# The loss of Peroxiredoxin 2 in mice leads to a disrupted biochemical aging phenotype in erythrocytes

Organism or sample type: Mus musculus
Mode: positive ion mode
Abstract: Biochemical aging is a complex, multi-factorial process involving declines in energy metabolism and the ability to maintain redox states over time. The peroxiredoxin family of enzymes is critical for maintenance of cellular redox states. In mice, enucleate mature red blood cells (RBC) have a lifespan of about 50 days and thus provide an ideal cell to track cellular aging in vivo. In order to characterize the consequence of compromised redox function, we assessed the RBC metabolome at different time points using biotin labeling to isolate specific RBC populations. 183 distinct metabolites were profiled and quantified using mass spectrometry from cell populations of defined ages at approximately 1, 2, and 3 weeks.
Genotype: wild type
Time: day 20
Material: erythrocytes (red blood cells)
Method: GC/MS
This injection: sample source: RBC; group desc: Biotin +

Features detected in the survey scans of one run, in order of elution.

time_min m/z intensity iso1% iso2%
15.81 135.2 6.0e4 - -
15.82 115.1 7.0e4 - -
15.82 132.6 1.8e5 - -
15.82 248.7 7.3e4 - -
15.82 189.1 6.0e4 - -
15.83 134.1 7.4e4 - -
15.83 146.3 6.5e4 - -
15.83 135.0 1.0e5 - -
15.84 95.8 1.3e5 - -
15.85 149.1 1.1e5 - -
15.85 117.1 7.3e4 - -
15.85 326.1 9.7e4 - -
15.85 268.3 6.3e4 - -
15.86 72.3 2.1e5 - -
15.86 328.1 8.3e4 - -
15.86 210.0 7.5e4 - -
15.86 295.2 6.4e4 - -
15.86 205.4 1.6e5 - -
15.86 253.2 9.6e4 - -
15.87 280.1 7.2e4 - -
15.87 96.9 7.2e4 - -
15.87 103.1 6.7e4 - -
15.87 329.1 6.3e4 - -
15.87 132.8 1.6e5 - -
15.87 146.1 8.8e4 - -
15.87 116.3 8.1e4 - -
15.87 204.2 7.9e4 - -
15.87 222.2 7.4e4 - -
15.87 163.1 6.3e4 - -
15.88 251.1 9.3e4 - -
15.88 430.1 7.7e4 - -
15.88 220.6 7.7e4 - -
15.89 146.7 2.3e5 - -
15.89 339.1 6.7e4 - -
15.89 195.0 6.7e4 14 -
15.90 221.2 1.6e5 - -
15.90 415.1 1.2e5 - -
15.90 266.1 7.7e4 - -
15.90 76.2 6.1e4 - -
15.90 134.1 7.6e4 - -
15.90 131.1 7.1e4 - -
15.90 284.2 6.0e4 - -
15.91 268.1 6.0e4 - -
15.91 339.7 5.9e4 - -
15.91 265.1 1.0e5 - -
15.91 190.1 9.6e4 - -
15.91 118.9 9.2e4 - -
15.92 205.0 1.4e5 - -
15.92 340.5 1.3e5 - -
15.92 77.0 9.4e4 - -
15.92 119.2 8.9e4 - -
15.92 188.9 8.6e4 - -
15.92 132.7 1.5e5 - -
15.92 280.2 1.3e5 - -
15.92 431.3 6.7e4 - -
15.92 96.1 2.6e5 - -
15.92 59.1 1.0e5 - -
15.93 145.6 6.6e4 - -
15.93 428.5 6.0e4 - -
15.94 266.2 9.9e4 - -
15.94 190.3 8.0e4 - -
15.94 194.1 6.2e4 - -
15.95 162.8 6.5e4 - -
15.95 134.2 7.2e4 - -
15.95 57.0 6.5e4 - -
15.95 132.1 8.5e4 - -
15.95 204.5 6.4e4 - -
15.96 265.4 6.6e4 - -
15.96 251.0 6.2e4 - -
15.97 280.6 2.0e5 - -
15.97 297.3 1.0e5 - -
15.97 51.2 5.9e4 - -
15.98 205.0 1.3e5 - -
15.99 132.7 1.6e5 - -
15.99 328.0 6.8e4 - -
15.99 176.4 6.6e4 - -
15.99 210.2 8.9e4 - -
15.99 268.1 7.3e4 - -
15.99 340.0 9.8e4 - -
15.99 177.1 9.4e4 - -
15.99 324.4 6.7e4 - -
16.00 415.2 9.4e4 - -
16.00 96.9 8.3e4 - -
16.01 204.2 7.5e4 - -
16.01 222.2 7.4e4 - -
16.01 357.1 6.6e4 - -
16.01 130.8 6.0e4 - -
16.01 284.1 6.0e4 - -
16.02 401.1 6.7e4 - -
16.02 339.2 7.2e4 - -
16.02 145.3 6.4e4 - -
16.03 149.0 9.0e4 - -
16.03 253.1 8.8e4 - -
16.03 356.2 7.7e4 - -
16.03 88.9 6.7e4 - -
16.03 78.0 6.0e4 - -
16.03 328.1 6.8e4 - -
16.03 115.0 6.1e4 - -
16.04 340.5 1.1e5 - -
16.04 249.0 9.1e4 - -
